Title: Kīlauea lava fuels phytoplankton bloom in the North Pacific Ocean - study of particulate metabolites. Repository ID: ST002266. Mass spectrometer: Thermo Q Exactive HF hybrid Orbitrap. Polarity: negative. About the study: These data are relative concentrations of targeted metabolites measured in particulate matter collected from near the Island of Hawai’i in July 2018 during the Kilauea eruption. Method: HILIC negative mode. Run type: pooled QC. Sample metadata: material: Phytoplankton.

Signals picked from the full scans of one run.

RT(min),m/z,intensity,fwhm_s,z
2.19,149.0600,1.1e5,12,-
2.19,297.1348,1.1e5,7,-
2.19,210.9317,6.4e4,6,-
2.21,109.0397,1.1e5,22,-
2.21,183.1021,9.9e4,8,-
2.21,107.0492,9.0e4,28,-
2.21,366.0358,8.0e4,11,-
2.23,214.0802,2.6e5,17,-
2.23,199.0973,1.3e5,10,-
2.24,170.0815,1.1e5,6,-
2.26,151.0393,1.3e5,10,-
2.26,189.1128,9.0e4,4,-
2.26,338.9095,7.9e4,9,-
2.27,127.0503,3.3e5,4,-
2.27,215.0922,8.3e4,4,-
2.29,157.0862,3.1e5,6,-
2.29,173.0814,1.6e5,5,-
2.29,143.0705,1.5e5,6,-
2.29,60.9739,1.5e5,31,-
2.29,187.0971,1.4e5,10,-
2.29,620.9933,1.3e5,5,-
2.29,622.9918,1.3e5,4,-
2.29,169.0864,1.2e5,5,-
2.29,98.0236,1.1e5,24,-
2.29,140.0708,1.0e5,18,-
2.29,115.0390,8.2e4,42,-
2.30,201.1243,9.9e4,9,-
2.30,139.0062,8.5e4,6,-
2.30,233.1544,6.5e4,6,-
2.32,204.1239,1.9e5,4,-
2.32,159.1020,1.7e5,8,-
2.32,226.1086,1.4e5,7,-
2.32,265.1577,1.3e5,8,-
2.33,90.9702,2.7e5,29,-
2.33,240.8709,1.1e5,12,-
2.35,85.0283,2.7e5,30,-
2.35,196.9029,2.1e5,4,-
2.35,136.8908,9.3e4,12,-
2.35,86.0236,6.0e4,7,-
2.37,238.8701,8.8e4,7,-
2.37,212.9376,8.3e4,26,-
2.38,132.9833,8.0e4,25,-
2.38,176.8947,6.5e4,4,-
2.40,124.9904,9.7e4,25,-
2.40,76.9902,9.5e4,26,-
2.43,273.8838,7.2e4,16,-
2.45,61.0019,2.0e5,9,-
2.45,72.9919,1.1e5,29,-
2.45,239.1132,6.9e4,8,-
2.45,281.2490,6.4e4,9,-
2.45,246.0572,5.9e4,11,-
2.46,129.0547,8.5e4,18,-
2.48,164.0347,1.2e5,59,-
2.48,140.9647,6.3e4,6,-
2.49,268.0714,1.6e5,21,-
2.51,208.9343,2.1e5,28,-
2.53,60.8694,3.3e5,21,-
2.53,311.1691,8.7e4,14,-
2.53,206.0462,8.6e4,7,-
2.53,212.8725,8.1e4,34,-
2.53,258.0987,7.7e4,25,-
2.53,60.9669,7.4e4,7,-
2.54,366.0358,9.9e4,33,-
2.57,211.2816,7.9e4,31,-
2.59,117.0910,8.0e4,5,-
2.59,117.0183,7.2e4,21,-
2.60,173.9569,1.8e5,19,-
2.60,134.9596,1.5e5,44,-
2.60,148.1123,8.6e4,43,-
2.60,128.0343,6.6e4,17,-
2.62,61.0170,9.4e4,10,-
2.62,86.0236,5.4e4,6,-
2.63,80.9156,3.2e5,161,-
2.63,256.0861,1.2e5,74,-
2.65,156.9432,9.9e4,69,-
2.65,61.0092,9.3e4,46,-
2.67,74.9926,3.6e5,33,-
2.67,235.9537,1.2e5,43,-
2.67,210.9315,9.3e4,22,-
2.67,105.9349,4.9e4,7,-
2.68,227.7381,1.3e5,60,-
2.68,157.0116,7.3e4,13,-
2.70,348.8696,7.2e4,11,-
2.71,238.1087,7.7e4,21,-
2.71,87.0076,6.3e4,24,-
2.73,411.0900,9.1e4,18,-
2.73,171.1019,8.1e4,10,-
2.74,167.0569,3.2e5,498,-
2.74,129.0911,6.3e4,22,-
2.76,156.9957,1.3e5,21,-
2.76,311.1693,9.0e4,10,-
2.77,239.1132,5.6e4,12,-
2.79,176.8945,6.0e4,6,-
2.81,473.2834,1.3e5,40,-
2.81,292.8918,9.5e4,40,-
2.81,357.0624,8.8e4,11,-
2.81,222.9697,8.6e4,16,-
2.81,227.7326,8.3e4,8,-
2.82,213.0737,3.1e5,12,-
2.82,60.9570,1.5e5,28,-
2.82,151.0392,6.5e4,7,-
2.82,165.0187,6.0e4,8,-
2.84,174.9542,1.5e5,8,-
2.84,199.1699,1.2e5,64,-
2.85,60.9788,8.2e4,6,-
2.85,157.0117,6.9e4,6,-
2.87,61.0271,2.0e5,35,-
2.88,107.0352,1.7e5,7,-
2.90,61.0039,1.3e5,20,-
2.91,186.1131,1.9e5,22,-
2.91,250.1451,8.9e4,16,-
2.91,122.0318,6.9e4,15,-
2.93,60.8694,3.3e5,8,-
2.93,101.0597,2.9e5,15,-
2.95,281.2489,1.0e5,29,-
2.95,298.9570,7.7e4,9,-
2.96,109.0397,9.9e4,16,-
2.96,61.0099,9.4e4,7,-
2.96,283.6295,9.0e4,242,-
2.96,312.1712,8.7e4,38,-
2.96,336.0798,6.9e4,9,-
2.98,243.1600,7.3e4,36,-
2.99,336.3278,1.8e5,15,-
2.99,98.9547,1.3e5,11,-
2.99,72.9919,8.0e4,21,-
3.01,126.9862,1.6e5,14,-
3.02,61.0048,1.1e5,12,-
3.02,125.9938,7.7e4,11,-
3.04,60.8694,3.3e5,12,-
3.05,212.9375,7.7e4,17,-
3.05,137.0266,7.5e4,25,-
3.05,156.9957,7.1e4,20,-
3.05,154.9428,6.8e4,10,-
3.05,311.1691,6.6e4,7,-
3.07,209.0453,2.1e5,15,-
3.07,649.8098,1.8e5,14,-
3.07,115.0390,9.9e4,18,-
3.07,206.8702,8.0e4,8,-
3.08,105.9349,3.1e5,13,-
3.08,127.8963,1.5e5,15,-
3.08,357.0622,1.2e5,32,-
3.08,227.7332,1.1e5,7,-
3.08,60.9797,1.1e5,13,-
3.08,60.9746,9.4e4,10,-
3.08,294.7655,8.8e4,6,-
3.08,98.0236,8.5e4,21,-
3.08,127.0027,7.6e4,13,-
3.08,238.1087,6.8e4,9,-
3.10,171.1020,8.6e4,5,-
3.12,346.8722,3.6e5,16,-
3.12,140.0094,2.2e5,12,-
3.12,167.8360,1.4e5,15,-
3.12,283.8017,1.1e5,8,-
3.12,524.7372,1.0e5,6,-
3.12,115.9323,9.6e4,8,-
3.12,298.7967,9.3e4,4,-
3.13,301.7677,3.4e5,8,-
3.13,515.7721,3.3e5,9,-
3.13,196.8664,2.5e5,10,-
3.13,383.7330,2.4e5,5,-
3.13,194.8681,2.4e5,11,-
3.13,132.8669,2.0e5,19,-
3.13,385.7312,2.0e5,5,-
3.13,419.8372,1.6e5,10,-
3.13,439.8006,1.6e5,13,-
3.13,285.7998,1.6e5,10,-
3.13,392.6987,1.4e5,6,-
3.13,394.6966,1.4e5,5,-
3.13,390.7008,1.1e5,4,-
3.13,218.8278,7.6e4,6,-
3.15,435.8048,3.3e5,11,-
3.15,348.8698,3.0e5,14,-
3.15,562.8745,2.6e5,38,-
3.15,526.7361,1.7e5,9,-
3.15,169.8334,1.6e5,17,-
3.15,107.9331,1.5e5,13,-
3.15,528.7338,1.2e5,5,-
3.15,186.0375,1.0e5,12,-
3.16,519.7685,2.2e5,7,-
3.16,130.9303,1.8e5,9,-
3.16,651.8076,1.4e5,14,-
3.16,134.8643,1.3e5,18,-
3.16,171.8307,9.1e4,11,-
3.16,154.9416,8.6e4,10,-
3.16,117.0182,7.4e4,13,-
3.18,417.8390,1.5e5,12,-
3.18,132.9284,8.6e4,9,-
3.18,136.8620,6.4e4,8,-
3.19,74.9925,3.0e5,7,-
3.19,61.0269,1.7e5,32,-
3.19,250.1451,6.6e4,11,-
3.21,140.0094,2.3e5,5,-
3.21,61.0361,1.1e5,25,-
3.21,60.9669,1.1e5,16,-
3.22,227.7354,1.1e5,8,-
3.24,60.8694,2.6e5,7,-
3.24,148.1124,8.0e4,16,-
3.25,182.0123,3.5e5,22,-
3.25,340.9082,1.2e5,36,-
3.25,325.1848,8.5e4,37,-
